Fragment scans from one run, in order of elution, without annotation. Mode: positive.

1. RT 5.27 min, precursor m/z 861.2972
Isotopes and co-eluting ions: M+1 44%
strong (>30%): 757.3668 845.3069
medium (5-30%): 46.0690 83.0501 127.0424 162.8993 176.8790 201.9316 223.1347 234.1106 258.1201 267.0921 757.7845 761.1150 765.2883 785.6801 793.9182 802.8043 815.1708 817.3588 832.2590 832.7131 838.3796 844.8207 845.4213 858.6086 858.7322 859.5065

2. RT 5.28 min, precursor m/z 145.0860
strong (>30%): 68.0522 97.0785
medium (5-30%): 44.0159 56.0523 57.0722 83.0489 100.0768 111.0445
weak (<5%): 41.0408 42.0352 55.0552 58.0670 69.0539 82.0670 98.0863 99.0867 143.0809

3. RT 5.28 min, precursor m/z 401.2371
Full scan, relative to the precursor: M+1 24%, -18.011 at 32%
strong (>30%): 143.0809
medium (5-30%): 97.0785

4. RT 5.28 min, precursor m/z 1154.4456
strong (>30%): 1154.4293
medium (5-30%): 143.0842
weak (<5%): 70.0677 97.0840 964.3702 973.7974 981.8388 988.7420 990.1432 993.4359 999.8464 1000.0997 1004.9094 1011.0931 1011.9825 1017.4213 1017.8875 1031.4318 1032.0908 1032.8448 1034.8239 1053.8379 1061.5249 1063.1830 1068.6517 1072.0033 1073.3933 1079.4976

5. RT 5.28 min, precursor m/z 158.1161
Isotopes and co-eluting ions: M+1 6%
strong (>30%): 58.0692
weak (<5%): 42.0389 72.0877 98.0418

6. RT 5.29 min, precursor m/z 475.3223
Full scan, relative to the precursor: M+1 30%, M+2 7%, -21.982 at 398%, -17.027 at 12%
strong (>30%): 475.3224
medium (5-30%): 393.2414
weak (<5%): 40.9643 69.0727 70.0689 118.0906 130.0842 133.0661 143.0776 151.0195 185.0699 187.1480 210.1552 212.1011 216.0797 217.0806 225.1187 228.1503 241.0941 242.1382 243.1035 249.1573 259.0965 262.9949 276.1661 354.2402 372.2394 430.2733

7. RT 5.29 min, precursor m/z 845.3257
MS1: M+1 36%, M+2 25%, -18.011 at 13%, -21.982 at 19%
strong (>30%): 845.3196
weak (<5%): 42.0343 303.1193 500.1200 605.2553 623.2821 626.1376 678.2284 682.4252 682.9650 685.1039 692.3618 702.8432 706.3757 708.7867 713.2346 717.3838 722.7158 722.9311 723.8079 723.9554 737.3754 741.1045 742.2986 746.9730 827.2158 842.5681 842.7068

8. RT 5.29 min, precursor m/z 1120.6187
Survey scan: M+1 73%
strong (>30%): 845.2992
medium (5-30%): 103.0850 265.1529 279.1516 333.1252 443.2685 443.7686 524.4725 541.1381 543.2748 559.3232 582.2187 594.3901 604.2808 611.2927 690.0674 717.7640 723.8041 806.4521 813.2385 827.2764 842.2336 842.6415 844.8253 845.4299 845.8508 867.4932 1102.4318

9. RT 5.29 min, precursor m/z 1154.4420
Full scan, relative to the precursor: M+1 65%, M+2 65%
strong (>30%): 1154.4252
medium (5-30%): 1120.6190
weak (<5%): 163.0339 400.0337 406.0711 523.4657 646.1554 649.9438 742.3560 780.9295 814.7018 828.5096 831.5015 845.3196 885.3443 896.1818 913.9460 917.3989 943.4901 1035.0415 1037.7423 1037.9143 1050.2195 1051.4585 1094.2397 1103.5939 1120.4825 1150.8184

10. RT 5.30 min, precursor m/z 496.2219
strong (>30%): 89.0668 96.0815 109.0265 133.0953 138.0496 156.0586 168.0620 184.0771 186.0749 195.1286 281.1415 283.1692 293.9850 294.9882 296.1406 297.0360 303.1584 315.0365 318.1345 323.1166 334.1853 402.1557 434.2408 437.1154 452.1619 478.2252 479.1629 479.2798

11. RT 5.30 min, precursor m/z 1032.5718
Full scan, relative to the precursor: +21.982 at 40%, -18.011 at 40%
strong (>30%): 1032.5654
medium (5-30%): 103.0422 235.1202 496.1555 496.2651 1015.5267 1029.3303
weak (<5%): 120.0857 147.0618 177.1203 191.0825 195.1208 210.7606 238.2268 290.8802 298.0250 334.0749 334.2110 352.7237 852.7473 874.7224 876.8225 879.7044 885.4656 886.1557 887.7670 893.1680 893.6469

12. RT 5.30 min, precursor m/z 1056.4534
strong (>30%): 234.1236 845.2992 1032.5564 1056.4495
medium (5-30%): 212.1359 239.0843 308.1925 395.1162 495.1513 496.1743 504.1632 520.6819 553.3273 600.1460 902.0219 910.4402 911.5643 918.0545 932.8071 944.0125 945.8829 949.5904 953.4526 954.9329 957.8055 959.3195 1032.2539 1035.4982

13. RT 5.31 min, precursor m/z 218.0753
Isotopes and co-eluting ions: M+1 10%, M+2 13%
strong (>30%): 109.0794
medium (5-30%): 127.0330 129.0285 139.0355 140.0431 141.0293 142.0340 155.0614 157.0626
weak (<5%): 56.0513 74.0263 85.0328 96.0705 97.0758 99.0449 100.0769 108.0691 111.0816 116.0229 123.0793 124.0916 128.0376 131.0476 144.0542 170.1545 171.0576 181.0450 199.0586

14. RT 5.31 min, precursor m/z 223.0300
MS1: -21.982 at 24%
strong (>30%): 163.0125
medium (5-30%): 43.0204 73.0490 85.0276 104.9712 109.0765 119.9934 120.9976 129.0317 149.0247 177.1035 191.0010 207.0358
weak (<5%): 55.0574 59.0553 74.0287 87.0427 96.0774 100.9376 108.0296 118.0876 127.0330 134.0064 135.0920 142.0491 144.0559 205.0188 209.0140

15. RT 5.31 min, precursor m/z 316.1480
strong (>30%): 283.0511 316.1526
medium (5-30%): 59.0639 70.0702 83.0835 97.0758 100.0825 109.0794 117.0575 126.0908 127.0980 128.1139 136.0869 142.0826 143.0877 145.1323 151.0852 192.1135 210.1227 212.1462 220.1120 227.1729 228.1355 234.1216 256.1307 270.1533 298.1440 301.0653

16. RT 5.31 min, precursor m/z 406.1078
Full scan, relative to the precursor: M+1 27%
strong (>30%): 72.0865 281.1817 406.1053
medium (5-30%): 46.0690 59.0542 128.0360 149.0779 176.8736 192.0726 196.0190 202.0556 204.0862 223.0741 227.1750 236.1342 255.0052 263.1523 267.0120 270.1418 280.9390 282.0188 283.0487 285.0927 289.1215 302.2051 316.1551 339.0894 388.1640

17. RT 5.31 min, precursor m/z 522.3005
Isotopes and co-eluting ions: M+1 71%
strong (>30%): 522.2963
medium (5-30%): 257.1617
weak (<5%): 70.0725 72.0830 104.0747 120.0811 137.0460 141.1027 142.0994 155.0806 158.1052 191.0904 200.0531 203.1558 204.0601 211.1077 221.0930 234.1302 259.0876 263.0976 275.1327 280.0753 320.1581 345.1586 347.1352 393.2081 479.1662 504.2581

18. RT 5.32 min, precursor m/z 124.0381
strong (>30%): 42.0362
medium (5-30%): 78.0389 80.0529
weak (<5%): 124.0400

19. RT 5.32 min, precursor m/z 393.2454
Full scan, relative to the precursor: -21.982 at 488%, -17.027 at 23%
strong (>30%): 393.2472
medium (5-30%): 152.0575
weak (<5%): 72.0901 81.0379 85.0289 95.0896 104.0733 114.0950 128.0678 136.0509 137.0328 143.0844 149.0213 150.0248 167.0562 202.0656 217.0559 236.1515 242.1383 246.0904 249.1508 264.1448 270.0956 272.9622 276.1663 280.1058 301.1165 348.2043

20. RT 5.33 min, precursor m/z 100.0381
strong (>30%): 44.0188 58.0328
medium (5-30%): 41.0453 42.0398 43.0231 45.0400 55.0573 56.0566 57.0733 59.0520 69.0376 72.0531 83.0502
weak (<5%): 53.0172 54.0485 56.9004 59.9681 67.0474 70.0725 72.9853 82.0709

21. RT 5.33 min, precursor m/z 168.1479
strong (>30%): 83.0630
weak (<5%): 95.0635 100.0403 109.0765

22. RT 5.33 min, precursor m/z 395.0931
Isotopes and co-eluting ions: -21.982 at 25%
strong (>30%): 68.0499 70.0666 89.0575 110.0296 127.0314 128.0741 173.0945 195.1051 198.0724 199.0645 212.0847 224.0995 233.1313 238.1119 241.1443 242.1339 251.1377 257.1031 266.1125 267.1888 270.2179 298.0954 299.1226 310.0258 351.1209 359.1315 368.1433 377.1630

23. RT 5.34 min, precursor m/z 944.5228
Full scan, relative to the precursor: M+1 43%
strong (>30%): 944.5135
medium (5-30%): 927.4929
weak (<5%): 103.0465 131.0750 147.0686 221.1389 235.1203 435.1082 455.2450 485.2823 494.2325 543.3110 563.2352 576.2798 582.2155 587.3127 610.2545 635.0798 640.3390 649.3314 657.1216 672.8886 675.3587 693.3607 733.3401 884.0571 926.2651 941.5575

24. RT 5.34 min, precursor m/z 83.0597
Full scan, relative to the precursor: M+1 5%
strong (>30%): 42.0380 83.0630
weak (<5%): 40.0209 41.0309 41.9160 43.0241 53.0142 55.0542 56.0576 65.0307 67.0324 68.0476

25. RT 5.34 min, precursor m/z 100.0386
strong (>30%): 44.0160
medium (5-30%): 41.0291 42.0371 43.0231 58.0317
weak (<5%): 45.0381 56.0629 57.0712 67.0451 69.0388 70.0643 80.0579 82.0696 98.0697

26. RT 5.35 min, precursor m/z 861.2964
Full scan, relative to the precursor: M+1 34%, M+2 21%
strong (>30%): 861.2838
medium (5-30%): 845.3157
weak (<5%): 202.0875 341.2509 593.2123 691.3344 691.6078 695.2898 696.9360 697.2811 700.3607 704.1777 707.3622 710.8086 715.3454 716.8007 717.6211 725.3363 730.0406 731.2828 736.2885 750.2067 752.8455 753.3392 844.3721 845.4791 845.8715 858.6134

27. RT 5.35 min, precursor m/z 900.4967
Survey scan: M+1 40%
strong (>30%): 861.2714 861.4116 883.4472
medium (5-30%): 89.0602 103.0451 133.0921 147.0652 177.1128 191.0903 205.1435 219.1228 221.1473 235.1160 279.1470 323.1824 367.1948 499.2782 543.2913 559.3367 587.3127 631.3315 719.4028 757.2552 829.3473 860.8095 882.3157 896.6195 897.7476

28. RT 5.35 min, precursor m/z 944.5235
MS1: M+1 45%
strong (>30%): 900.4823
medium (5-30%): 103.0408 177.1128 191.0864 207.1288 235.1246 279.1400 323.1697 367.1975 411.2185 587.3502 773.4471 775.2028 778.2929 778.9360 788.6771 789.9326 825.4467 883.4764 899.3356 899.6897 899.9384 900.2841 900.9209 901.0263 927.4758 941.6049 943.0198

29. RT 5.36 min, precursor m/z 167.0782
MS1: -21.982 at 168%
strong (>30%): 57.0351 58.0745 73.0321 81.0479 84.9991 94.0659 95.0635 100.0768 107.0605 121.0810 125.0703 149.0641 150.0780
medium (5-30%): 43.0416 45.0362 54.0402 55.0594 67.0635 70.0301 71.0534 74.0335 78.0240 79.0427 80.0541 82.0657 83.0617 93.0722 98.0098

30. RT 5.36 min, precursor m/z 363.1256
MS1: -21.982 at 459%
strong (>30%): 363.1264
medium (5-30%): 118.0860 167.0851 202.0655 205.0528 209.0524 288.1019 306.1089 351.1287
weak (<5%): 72.0853 100.0515 111.0504 114.0950 130.0489 147.0191 152.0557 153.0554 157.0308 181.0694 192.0959 200.1325 221.0239 226.1150 230.0667 243.1429 246.1541 259.0693 260.0677

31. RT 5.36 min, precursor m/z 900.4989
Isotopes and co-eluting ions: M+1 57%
strong (>30%): 856.4731
medium (5-30%): 103.0407 147.0652 191.0902 235.1180 367.1892 587.3192 605.3347 839.4503 883.4551
weak (<5%): 89.0628 279.1469 309.1776 323.1721 343.1797 411.2155 455.2478 499.2654 543.2944 561.2490 631.3419 793.3919 837.4443 838.2903 838.8560 855.1946 856.1771 856.2840

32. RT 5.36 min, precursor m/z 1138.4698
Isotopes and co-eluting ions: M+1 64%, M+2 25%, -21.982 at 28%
strong (>30%): 900.4903
medium (5-30%): 899.8621 900.9542
weak (<5%): 177.1128 856.8845 883.4050 899.5670 900.6632 901.1904 901.3381 905.0250 929.3551 929.8607 942.4585 955.3973 959.5326 963.5590 965.4006 971.3391 985.9781 986.5739 1011.5225 1017.7668 1019.4442 1021.8191 1134.8136 1134.9272 1136.1726

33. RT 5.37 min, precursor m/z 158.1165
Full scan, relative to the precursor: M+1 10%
strong (>30%): 58.0702
medium (5-30%): 59.0769 60.0834 69.0726
weak (<5%): 41.0435 43.0231 53.0428 70.0725 71.0534 81.0366 95.0539 99.0532 112.1192

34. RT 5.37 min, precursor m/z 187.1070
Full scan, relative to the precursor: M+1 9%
strong (>30%): 70.0677

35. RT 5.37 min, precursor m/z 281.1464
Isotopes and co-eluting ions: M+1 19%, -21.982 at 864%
strong (>30%): 109.0764 281.1485
medium (5-30%): 110.0855 127.0345 139.0321 140.0430 151.0367 170.1581 248.9887 265.0224
weak (<5%): 73.0501 108.0719 111.0534 114.0274 123.0948 129.0508 136.0622 137.0837 142.0641 143.0675 150.0247 155.0665 171.1641 179.0950 181.0411 199.0485 206.0743 221.1409

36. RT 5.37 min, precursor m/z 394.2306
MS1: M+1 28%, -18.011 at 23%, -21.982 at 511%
strong (>30%): 45.0343 46.0652 70.0654 71.0712 72.0841 84.0817 85.0665 89.0628 95.0607 114.0905 116.0698 126.0544 128.0725 133.0921 137.0426 138.0578 159.0040 165.0750 168.0820 217.0640 218.0797 249.1595 263.0016 266.1904 350.1208 367.1461 374.2374 376.1564

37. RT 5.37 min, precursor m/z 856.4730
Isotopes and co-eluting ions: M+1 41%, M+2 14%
strong (>30%): 856.4690
medium (5-30%): 235.1202 839.4218
weak (<5%): 70.0677 87.0466 98.0627 103.0422 126.0513 133.0872 163.0931 177.1165 191.0922 195.1050 205.0850 207.1307 213.1255 221.1409 279.1469 295.1740 310.0603 310.1717 323.1671 367.1946 383.2155 407.2130 411.2155 427.2615 793.4711

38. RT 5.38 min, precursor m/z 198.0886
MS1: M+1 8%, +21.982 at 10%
strong (>30%): 86.1012 113.0018 139.0188
medium (5-30%): 45.0371 60.0845 71.0747 94.9922 152.0383 166.0676
weak (<5%): 70.0701

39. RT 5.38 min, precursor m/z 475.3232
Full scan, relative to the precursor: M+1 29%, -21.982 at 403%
strong (>30%): 475.3192
weak (<5%): 118.0875 149.0314 215.1407 217.0888 249.1505 447.2565

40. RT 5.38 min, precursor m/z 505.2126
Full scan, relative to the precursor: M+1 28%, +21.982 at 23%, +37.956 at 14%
strong (>30%): 126.0575 211.1095 475.3222
medium (5-30%): 110.0590 125.0718 167.0869 169.0928 182.0464 200.0509 204.0900 229.1191 259.0986 408.1946 469.1871 487.2590
weak (<5%): 82.0695 84.0456 152.0712 181.0694 196.1034 199.0703 213.1050 214.1196 223.0655 247.1273 277.0915 291.1006 304.1573

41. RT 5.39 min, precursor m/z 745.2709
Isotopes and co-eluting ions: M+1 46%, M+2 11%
strong (>30%): 745.2607
weak (<5%): 260.0926 356.0699 389.1222 508.2003 526.8629 534.2071 552.1905 625.2620 636.1104 685.1808 701.3609 709.3027 727.2369 728.5373 742.9607 743.1943 743.4127

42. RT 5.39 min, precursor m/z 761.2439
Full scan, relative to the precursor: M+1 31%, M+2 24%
strong (>30%): 745.2683

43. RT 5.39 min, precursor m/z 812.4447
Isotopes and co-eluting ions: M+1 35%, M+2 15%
strong (>30%): 761.2352 812.4327
medium (5-30%): 103.0393 795.4077
weak (<5%): 89.0641 133.0839 147.0651 191.0902 207.1226 235.1180 279.1421 309.1849 323.1695 367.1945 411.2296 455.2387 499.2715 693.3601 749.4096 760.9057 761.3671 809.9193

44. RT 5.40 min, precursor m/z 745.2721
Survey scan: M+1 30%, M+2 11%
strong (>30%): 85.0314 236.1468 430.0805 727.2517
medium (5-30%): 58.0648 59.0779 73.0345 78.9901 200.0886 355.0496 356.0698 417.2298 531.1937 562.9611 573.1192 580.1652 590.3742 595.1024 596.2925 598.2741 602.0369 602.2610 612.3175 613.2811 613.9599 614.1863 616.3230 625.2125

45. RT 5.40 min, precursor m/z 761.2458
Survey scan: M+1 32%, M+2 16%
strong (>30%): 745.2526
medium (5-30%): 283.0554 505.0940 743.3549 758.8987
weak (<5%): 282.0562 358.0613 409.9680 478.1417 498.0506 506.0893 588.2012 614.1584 630.1485 652.2236 743.1940 744.8000 753.4077

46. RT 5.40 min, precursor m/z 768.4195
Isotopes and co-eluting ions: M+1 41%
strong (>30%): 103.0407 191.0920 235.1178 751.3879 761.2310
medium (5-30%): 89.0614 119.0729 125.0592 133.0903 147.0736 177.1164 207.1245 279.1396 323.1693 367.1890 411.2351 455.2355 499.2776 705.3707 761.3512
weak (<5%): 339.1226 341.1285 353.2144 415.9965 429.2241 471.2468 528.9807 543.3071

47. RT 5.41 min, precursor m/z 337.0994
strong (>30%): 185.0965
medium (5-30%): 125.0765 127.0360 128.0390 154.0880 170.0791 182.0786 229.0849 234.1191
weak (<5%): 56.0534 58.0691 60.0878 70.0677 74.0649 84.0855 86.0999 98.0612 111.0548 114.0619 126.0259 141.0508 157.0677 166.0929 169.0599 184.1437 201.0997 228.1798 245.0924

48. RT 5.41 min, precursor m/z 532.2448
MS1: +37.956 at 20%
strong (>30%): 532.2437
medium (5-30%): 395.2472
weak (<5%): 89.0601 90.0548 102.0602 112.0537 126.0559 161.1302 162.0788 168.0382 202.0673 219.1142 220.0596 228.1373 229.1126 233.1890 236.1360 243.1208 254.1013 269.0984 311.1151 330.1691 351.1205 367.1836 369.1627 473.1278 488.1898 514.1956

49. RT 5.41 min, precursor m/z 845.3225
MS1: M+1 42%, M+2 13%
strong (>30%): 845.3106
medium (5-30%): 768.4050
weak (<5%): 103.0421 133.0822 189.0887 189.2414 191.0862 199.9157 235.1243 279.1255 323.1592 329.1179 439.1033 605.2617 640.2280 663.2010 669.2438 700.1218 702.9841 704.9117 705.3707 732.2740 742.2787 750.2558 751.3840 768.8141 828.2338 842.7100

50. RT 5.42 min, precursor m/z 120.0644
strong (>30%): 58.0681
medium (5-30%): 43.0222 59.0747 102.0943
weak (<5%): 42.0370 56.0513 60.0497

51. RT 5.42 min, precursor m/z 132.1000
strong (>30%): 68.0522 86.0622
medium (5-30%): 41.0417 43.0204 58.0681
weak (<5%): 45.0371 87.0466

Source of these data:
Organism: Haliotis discus hannai
Mass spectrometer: ABI Sciex 5600 TripleTOF
Study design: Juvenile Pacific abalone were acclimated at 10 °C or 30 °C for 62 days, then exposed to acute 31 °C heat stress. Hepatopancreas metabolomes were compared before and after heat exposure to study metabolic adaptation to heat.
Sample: treatment: 31 °C acute heat for 3 hours; material: hepatopancreas; method: positive ion mode, HILIC; acclimation: 30 °C for 62 days; chromatography: HILIC; Acquity UPLC BEH Amide (100 x 2.1mm, 1.7µm)
Project: Metabolomics Adaptation of Juvenile Pacific Abalone Haliotis discus hannai to Heat Stress
